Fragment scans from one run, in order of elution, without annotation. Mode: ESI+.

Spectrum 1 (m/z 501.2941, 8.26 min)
501.2943/100.0 339.2170/10.5 340.2138/6.6
499.3723/6.4 173.0549/6.0 237.1177/5.9
109.0649/5.2 321.1542/5.2 128.9776/5.0
164.0755/5.0 446.2745/5.0 485.3417/5.0
199.0132/4.5 131.0019/4.4 197.0794/4.4
195.0714/4.3 365.1573/4.3 386.2869/4.3
152.9842/4.2

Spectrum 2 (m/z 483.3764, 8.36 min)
483.3777/100.0 481.3615/16.5 179.0802/5.2
321.2778/5.1 481.3255/4.9 283.2646/4.2
215.1779/4.1 159.1155/3.8 126.0754/3.7
209.0727/3.5 447.1968/3.5 252.1249/3.3
192.1831/3.3 453.3734/3.2 137.0678/3.1
183.0945/3.1 251.1617/3.1 194.1393/3.0

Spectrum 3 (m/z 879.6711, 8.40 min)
337.2022/100.0 319.1910/18.9 338.2068/17.9
355.2160/15.5 191.1312/8.7 177.1110/5.9
339.2091/5.9 521.3258/5.0 325.2025/4.9
356.2247/4.8

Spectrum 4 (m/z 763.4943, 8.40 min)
184.0736/100.0 763.4959/37.2 325.2073/19.4
133.0874/12.7 185.0760/11.6 148.1112/9.1
199.1024/7.4 103.0780/7.2 249.1696/6.9
177.1106/6.6 161.1170/6.1 165.0920/6.0
257.1347/5.5 349.2033/5.2 87.0527/5.2
147.1016/5.0 267.2675/5.0 375.2037/5.0
145.1247/5.0 479.2329/4.9 403.2214/4.8
410.1093/4.8 203.1522/4.8 230.1516/4.1
426.2796/4.1 439.3032/4.0

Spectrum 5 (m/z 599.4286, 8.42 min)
337.2037/100.0 319.1872/18.9 355.2151/17.2
338.2032/11.7 135.1199/8.7 147.1072/6.7
325.2076/6.3 123.0475/6.2 317.1915/6.2
193.0884/5.3 121.1130/4.9 183.1350/4.7
311.1835/4.7 504.2929/4.6 212.0759/4.5
321.1985/4.3 195.0893/4.2 186.0992/4.2
270.2028/4.1 295.1154/4.1 145.1039/4.0
194.9857/4.0 220.1373/4.0 358.2383/4.0

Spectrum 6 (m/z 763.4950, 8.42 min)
184.0725/100.0 763.4904/49.2 147.1041/25.8
133.0881/22.5 191.1248/21.6 325.2069/19.7
185.0744/19.5 199.0916/15.5 89.0629/12.7
213.1096/11.2 177.1099/10.6 159.1382/9.2
143.1073/8.8 203.1588/7.6 379.2709/6.9
217.1815/6.4 181.1358/6.3 145.0900/6.2
103.0839/6.0 407.1718/6.0 227.1292/5.8
295.2024/5.8 405.2856/5.8 219.1597/5.8
761.4093/5.7 457.1716/5.6 287.6950/5.4
666.4568/5.4 177.7989/5.3 326.2085/5.3
517.3489/5.2 535.2955/5.2 145.1289/5.2
123.0884/5.1 115.0806/5.0 233.1810/5.0

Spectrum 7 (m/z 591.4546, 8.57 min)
591.4558/100.0 293.2081/24.9 321.2386/23.2
294.2084/15.7 295.1488/7.1 322.2420/6.9
325.2120/6.8 276.1207/5.9 421.1246/5.7
244.1508/5.4 245.1584/5.0 389.2170/4.7
473.1804/4.7 589.4328/4.7 283.0805/4.7
532.4151/4.7 289.1402/4.5 185.0548/4.4
235.2057/4.4

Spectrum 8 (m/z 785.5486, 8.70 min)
184.0745/100.0 191.1290/12.2 147.1020/11.9
133.0885/9.7 177.1130/9.0 213.1114/7.6
205.1488/6.7 129.0929/6.4 485.3623/5.7
725.5193/5.5 209.1364/5.2 199.0943/5.1
227.1286/4.8 134.0913/4.1

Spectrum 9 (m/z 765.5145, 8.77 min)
184.0719/100.0 177.1126/44.2 133.0894/30.8
129.0950/14.2 257.1404/13.1 134.0892/12.4
235.1524/11.6 159.1448/11.3 199.0890/11.3
147.1047/11.0 101.0655/10.7 103.0771/9.4
203.1712/8.9 89.0633/8.6 762.6022/8.3
117.0962/8.2 186.0820/7.6 359.2029/7.6
249.1676/7.4 151.0836/7.3 421.2224/7.2
193.1100/7.0 222.1420/7.0 505.3034/7.0
279.1819/6.9 191.1336/6.5 206.1430/6.2
347.2061/6.2 205.1429/5.9 187.1184/5.8
310.2040/5.8 312.1579/5.8 219.1599/5.8
237.1676/5.7 243.1182/5.7 299.1571/5.7

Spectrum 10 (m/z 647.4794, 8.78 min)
337.2344/100.0 338.2333/34.6 647.4771/14.8
333.2408/9.6 334.2486/7.9 265.1009/7.7
382.1887/5.9 353.2241/5.8 129.0917/5.4
89.0635/5.0 117.0961/5.0 115.0886/4.9
527.2632/4.6 166.0678/4.5 365.1872/4.5
207.1784/4.4 311.1094/4.4 288.1548/4.3
198.9684/4.2 257.1344/4.2 299.1445/4.2
209.0745/4.1 185.1639/4.0 271.1565/4.0

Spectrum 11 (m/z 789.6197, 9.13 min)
184.0741/100.0 177.1145/14.0 191.1284/12.0
133.0880/9.4 185.0723/8.7 605.5555/8.1
147.1037/7.9 205.1445/5.8 145.1265/5.5
213.1102/5.1 207.1297/4.1 89.0667/4.0

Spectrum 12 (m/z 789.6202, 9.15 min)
184.0745/100.0 147.1044/12.1 133.0858/10.1
191.1308/7.1 605.5487/7.1 177.1090/6.6
235.1533/6.1 213.1127/6.0 187.1147/5.4
199.1004/5.4 205.1448/5.2 89.0663/4.0

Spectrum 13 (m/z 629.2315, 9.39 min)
331.1012/100.0 343.1011/48.2 332.1032/17.3
344.0999/8.2 333.1082/4.2 309.1226/4.0

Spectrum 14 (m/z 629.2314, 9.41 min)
331.1009/100.0 343.1020/37.2 332.1076/21.2
135.0045/10.8 344.1043/7.1 333.1284/6.1
293.1358/5.8 223.0881/5.6 303.0394/5.6
104.1119/4.9 331.2233/4.8 299.1164/4.4
183.0341/4.3 116.1176/4.2 242.9102/4.0
323.1451/4.0

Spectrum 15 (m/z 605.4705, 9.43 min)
605.4711/100.0 307.2242/72.5 321.2394/23.9
322.2408/14.1 308.2239/12.0 135.0073/10.7
84.0887/5.4 375.2433/4.3 137.1339/4.2
267.2246/4.2 347.1515/4.1 299.1969/4.0
333.2819/4.0 488.3040/3.9 199.1085/3.8
294.2344/3.8 276.1664/3.6

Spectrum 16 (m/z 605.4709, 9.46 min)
605.4694/100.0 307.2218/46.2 321.2413/21.1
309.1200/8.5 308.2226/6.8 107.0923/3.5
219.1080/3.4 105.0729/3.3 213.1259/3.3
240.9201/3.1 310.1229/3.1 135.0132/3.0
395.2068/3.0 407.2331/2.9 562.3597/2.9
361.1816/2.8 109.1032/2.8 379.9808/2.8
322.2408/2.7 191.0663/2.5 199.1497/2.5
321.1166/2.5 91.0588/2.4 218.9346/2.4
340.2852/2.4 549.3631/2.3 335.1833/2.3

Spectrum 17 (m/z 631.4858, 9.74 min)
333.2385/100.0 321.2404/51.7 631.4944/21.2
158.9673/20.9 334.2436/13.5 226.9533/12.9
322.2448/12.3 563.3778/6.5 173.1031/6.3
380.8270/5.6 199.0997/5.4 164.1262/5.2
251.1031/4.9 226.0717/4.1 238.8829/4.0
455.1775/4.0

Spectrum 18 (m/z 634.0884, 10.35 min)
226.9500/100.0 362.9272/19.7 631.4993/12.9
632.5303/10.7 158.9668/9.1 430.9216/7.4
631.4100/7.0 604.4203/6.4 147.1014/6.3
227.9602/6.3 195.1143/6.0 391.3028/5.9
255.1596/5.8 338.2249/5.7 377.1383/5.6
531.4636/5.6 200.9577/5.5 455.0816/5.5
197.1148/5.2 389.1805/5.1

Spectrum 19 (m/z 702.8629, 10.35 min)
226.9543/100.0 362.9229/13.2 467.8083/11.1
99.0846/10.5 117.0936/10.0 158.9617/10.0
447.2972/9.1 213.1122/9.0 563.3763/8.9
554.8759/8.5 470.7932/8.2 233.1720/8.1
295.1938/7.2 437.7899/7.2 608.9016/6.9
178.1068/6.8 163.0783/6.7 417.2438/6.7
90.9818/6.6 187.1118/6.3 637.4739/6.3
120.0073/6.1 164.0965/6.1 235.1584/5.9
367.1665/5.8 389.2631/5.8 407.2364/5.7
333.1166/5.6 207.1461/5.5 288.1964/5.5
638.4875/5.5 145.1245/5.4 173.1012/5.4
302.6976/5.4 392.8721/5.4 632.4281/5.4

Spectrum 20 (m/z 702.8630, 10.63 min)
226.9514/100.0 135.0033/14.9 389.2500/14.5
447.2917/10.3 362.9371/9.7 158.9655/9.0
333.1857/8.8 622.4063/8.6 380.2444/8.3
351.7321/7.8 496.3172/7.8 498.8434/7.3
506.3265/7.3 563.3822/7.3 383.1267/7.0
269.1343/6.9 277.1417/6.6 496.8294/6.6
165.0952/6.5 174.0263/6.5 205.0840/6.4
407.2171/6.3 550.3329/6.3 360.2173/6.1
434.0694/6.1 463.3570/6.1 679.4404/6.1
321.1931/6.0 175.1399/5.8 413.1470/5.8
467.8015/5.8 85.0699/5.7 270.9754/5.7
371.2480/5.6 467.2994/5.6 171.0615/5.4

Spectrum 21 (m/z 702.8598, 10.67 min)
226.9518/100.0 158.9679/18.0 362.9234/16.7
351.2195/13.5 233.1723/11.3 209.0818/10.4
314.9970/10.2 621.4131/10.2 331.2136/10.1
447.3023/10.1 389.2538/10.0 409.2741/7.8
310.1396/7.6 135.0053/7.4 430.9145/7.3
622.4316/7.1 294.9423/7.0 449.2759/7.0
700.4143/6.7 563.3818/6.4 216.9252/6.3
211.1006/5.8 345.1848/5.7 450.9556/5.7
270.9732/5.6 157.0984/5.4 408.2577/5.4
641.4158/5.4 90.9834/5.2 174.9966/5.2
429.2443/5.0 220.9010/4.9 292.9650/4.9
260.9543/4.8 307.1270/4.8 333.2259/4.8

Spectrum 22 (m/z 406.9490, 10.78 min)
135.0052/100.0 195.1013/13.5 179.1081/10.2
237.1076/9.7 158.9670/9.5 134.0249/9.1
221.1131/7.5 123.0444/7.0 274.1351/6.6
277.1396/5.9 205.0469/5.5 335.1767/5.3
270.9688/5.2 223.0919/5.1 350.2296/5.0
177.0699/4.8 200.9507/4.8 294.1486/4.8
351.1729/4.8 249.1461/4.7 235.0961/4.6
362.2287/4.6

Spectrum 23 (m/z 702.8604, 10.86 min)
226.9517/100.0 362.9314/21.6 158.9683/11.6
294.9393/10.8 679.4674/8.1 270.9802/7.6
117.0958/7.3 135.0034/6.5 186.1270/6.4
121.0654/6.4 409.2521/6.2 230.9857/6.2
133.0882/6.0 563.3605/5.4 671.3875/5.3
389.2469/5.2 331.2049/5.1 482.8122/5.0
621.4185/5.0 227.1285/4.9 99.0794/4.8
298.0251/4.7 375.2130/4.7 90.9804/4.6
153.0511/4.6 563.3972/4.4 447.2945/4.4
192.1224/4.3 253.1077/4.3 132.9865/4.2
438.2905/4.2 116.0814/4.1 264.1354/4.1
430.2820/4.1 495.3080/4.1 354.9900/4.0

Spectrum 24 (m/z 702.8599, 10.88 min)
226.9498/100.0 158.9671/19.2 362.9271/15.9
447.2977/8.4 270.9799/6.6 90.9859/4.8
503.3239/4.7 497.3569/4.6 430.9065/4.4
448.3055/4.3 311.2974/4.3 294.9328/4.2
291.1571/4.1

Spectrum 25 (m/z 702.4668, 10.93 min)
226.9495/100.0 430.9142/65.8 362.9250/45.4
294.9373/17.8 699.5061/10.4 117.0951/9.5
135.0057/8.7 430.8721/8.0 389.2447/7.5
431.9081/7.4 498.8958/7.4 505.3210/7.4
700.5160/7.3 496.2389/6.7 679.4759/6.7
99.0908/6.5 233.1763/6.4 500.9471/6.4
215.0696/6.3 281.1278/6.3 137.0590/6.0
296.9903/6.0 439.2890/6.0 216.9187/6.0
231.1536/6.0 503.3176/6.0 156.9988/5.9
227.9644/5.9 270.9803/5.9 213.1053/5.8
421.1712/5.8 81.0758/5.7 297.1669/5.7
179.1163/5.6 251.1221/5.6 252.1705/5.6

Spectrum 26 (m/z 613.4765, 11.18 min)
613.4748/100.0 135.0054/14.9 270.9758/10.7
176.0716/6.7 123.0423/5.4 158.9633/5.4
237.1208/5.4 137.0618/5.1 283.2601/4.7
486.1837/3.8 313.1637/3.7 343.0284/3.7
243.0763/3.6 200.9554/3.5 366.0586/3.5
195.1111/3.4 337.1577/3.3 362.9008/3.3
226.0766/3.2 311.2948/3.2 332.2412/3.2
282.2811/3.2 305.1283/3.1 413.4115/3.1
496.3198/3.1 165.0527/3.0

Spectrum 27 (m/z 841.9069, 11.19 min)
226.9495/100.0 158.9676/16.6 430.9119/11.5
638.4713/5.9 362.9204/5.6 273.1844/4.1

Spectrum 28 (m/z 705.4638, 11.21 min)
637.4753/100.0 638.4826/33.5 226.9518/12.1
639.4721/11.8 362.9222/9.4 430.9106/7.0
298.9676/4.1

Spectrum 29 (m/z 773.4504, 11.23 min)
637.4781/100.0 638.4786/47.9 226.9514/37.8
639.4857/12.4 362.9236/8.7 158.9676/6.3
180.1089/6.1 385.1878/6.0 191.1293/5.2
637.3917/5.1 227.9389/4.5 179.0676/4.3
193.0921/4.3 302.2112/4.0

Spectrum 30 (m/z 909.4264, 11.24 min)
226.9491/100.0 294.9409/15.7 158.9660/14.7
362.9240/6.9 637.4720/6.5 193.0832/4.5
509.2476/4.5

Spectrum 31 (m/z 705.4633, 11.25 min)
637.4750/100.0 226.9520/48.7 638.4786/40.6
162.9992/12.1 639.4948/11.5 158.9651/9.8
135.0072/8.1 703.5464/7.6 362.9254/7.1
703.4031/7.0 233.0363/6.3 193.0820/5.9
239.1012/5.9 270.9722/5.8 445.2695/5.3
226.9210/5.3 437.0885/5.3 132.1025/5.2
430.9047/5.2 702.6066/5.1 641.5213/5.0
646.3564/4.8 159.1378/4.8 296.9956/4.7
218.9155/4.4 282.2036/4.1 299.0148/4.0

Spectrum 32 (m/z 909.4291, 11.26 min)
226.9503/100.0 227.9522/12.7 294.9389/10.9
158.9698/8.1 199.0912/7.2 637.4868/6.9
498.8980/6.2 221.1143/6.0 337.1668/5.9
270.9811/5.8 362.9309/5.8 135.0034/5.3
373.1249/4.8 369.0506/4.8 439.2221/4.7
654.8129/4.6 315.0025/4.5 117.0919/4.4
285.1686/4.4 854.8394/4.4 433.2573/4.2

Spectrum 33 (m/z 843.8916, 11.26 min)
226.9492/100.0 158.9668/23.0 227.9546/11.2
777.5452/9.5 175.1296/7.3 295.1585/6.7
235.1291/6.3 547.4332/6.2 503.0389/6.2
270.9884/6.1 575.0370/6.0 315.1188/5.9
296.9869/5.7 510.8979/5.7 741.4525/5.7
117.0960/5.5 153.0587/5.4 537.3044/5.3
640.5281/5.0 779.4694/5.0 173.1567/5.0
234.1193/5.0 430.9108/5.0 457.0646/5.0
707.3074/5.0 839.7385/4.9

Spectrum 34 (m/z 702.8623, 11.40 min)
226.9500/100.0 362.9243/24.2 637.4764/8.4
211.0928/7.7 285.1196/7.1 423.2396/6.8
133.0889/6.4 296.1613/6.4 429.1112/6.4
158.9585/6.3 296.9886/6.3 363.2235/6.3
700.6491/6.1 234.1480/5.9 132.9866/5.8
195.0957/5.8 210.0502/5.7 134.0170/5.3
182.0846/5.3 230.9817/5.2 509.2273/5.2
505.3211/5.1 261.0744/5.0 430.9026/5.0
125.0257/5.0 298.9622/5.0 345.1706/5.0
276.9592/4.9 366.1248/4.9 589.4991/4.8
224.0905/4.7

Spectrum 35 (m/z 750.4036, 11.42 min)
709.3699/100.0 711.3685/30.2 270.9741/26.6
710.3729/22.5 712.3812/16.3 226.9520/13.5
135.0047/13.4 447.2834/10.2 193.0831/9.8
176.0663/9.2 267.1159/9.2 668.8679/8.9
617.4254/7.8 164.0763/7.2 291.1114/7.2
295.1423/6.7 509.2856/6.6 201.0720/6.4
118.0861/6.2 408.0296/6.2 615.3776/6.1
202.9905/6.0 257.1129/5.9 412.0164/5.8
300.0727/5.5 382.1889/5.4 141.0520/5.3
490.9546/5.3 685.4970/5.3 253.1472/5.2
397.1628/5.2 479.2715/5.1 223.0759/5.0
333.1725/5.0 366.1841/5.0 195.0566/4.9

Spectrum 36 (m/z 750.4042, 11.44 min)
709.3741/100.0 711.3713/73.5 710.3745/71.2
270.9741/35.7 226.9514/12.7 181.0816/12.4
712.3659/11.6 135.0057/11.4 298.9689/7.9
709.2487/7.9 427.1964/7.1 343.9862/7.1
237.1091/6.6 409.2188/6.4 186.1264/6.4
402.2316/5.8 322.0193/5.7 158.9702/5.1
176.0655/5.1 255.1537/5.0 301.1235/5.0
307.1544/4.9 365.1766/4.9 745.5533/4.9
175.0438/4.8 209.0756/4.8 499.2523/4.8
203.1587/4.6 239.1269/4.6 275.9795/4.6
283.1887/4.6 337.2015/4.6 216.1759/4.6
338.9802/4.6 612.4460/4.6 311.0172/4.5

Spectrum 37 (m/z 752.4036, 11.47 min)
709.3792/100.0 710.3871/48.7 711.3732/34.7
712.3763/22.8 135.0047/19.3 711.4193/12.7
230.9796/8.3 353.1556/6.9 249.1549/6.5
327.2118/6.5 713.3904/6.5 191.1258/6.4
447.2770/6.0 341.0206/6.0 195.0981/5.9
251.1039/5.9 226.9529/5.8 371.2409/5.8
619.4796/5.8 274.9237/5.6 270.9762/5.5
90.9843/5.5 416.9287/5.4 323.1500/5.3
351.1777/5.3 614.7070/5.2 213.1098/5.1
253.8108/5.1 307.1779/5.1 362.9236/5.1
620.9847/5.0 280.0875/4.9 299.1649/4.9
330.9728/4.9 425.2134/4.9 499.3654/4.9

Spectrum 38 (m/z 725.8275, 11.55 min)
685.4329/100.0 686.4328/39.9 186.1258/27.3
226.9525/20.0 117.0936/12.9 315.0073/12.6
687.4317/11.9 247.8326/10.5 223.1038/9.3
455.2300/8.6 331.2057/8.2 351.2134/7.7
723.5115/7.4 686.3661/7.2 270.9742/7.1
399.0204/7.1 369.1642/6.8 382.9849/6.6
293.1477/6.4 187.1363/6.2 202.1154/6.2
351.1508/6.2 408.7605/6.1 409.7634/6.1
505.3394/6.1 679.4868/6.1 120.0042/5.9
380.2417/5.8 487.3162/5.8 115.0829/5.7
657.4626/5.7 723.4257/5.7 215.1487/5.6
305.8658/5.6 371.3592/5.6 151.0737/5.5

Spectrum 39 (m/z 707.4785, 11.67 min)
639.4967/100.0 640.4965/43.2 641.5002/18.5
325.2072/13.0 226.9474/10.6 639.4070/5.9
193.0829/5.6 158.9655/5.4 437.2004/4.6
299.2570/4.1

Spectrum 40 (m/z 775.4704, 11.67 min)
639.4933/100.0 640.5037/40.6 641.5026/15.9
158.9643/9.8 639.3979/7.2 156.9901/6.6
710.5103/6.1 226.9534/5.3 491.1976/5.3
709.5223/5.1 307.1139/4.9 281.1300/4.7
351.1946/4.7 237.1111/4.6 374.2269/4.5
505.2063/4.4 691.9498/4.4 163.0047/4.3
469.2786/4.2

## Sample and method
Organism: Mus musculus
Instrument: maXis 4G
Treatment: phenylalanocholic, leucocholic and tyrosocholic acid gavage
Material: feces
Time: time point 1
Extract: methanol-water (7:3)
Study: Bile acids gavage experiment
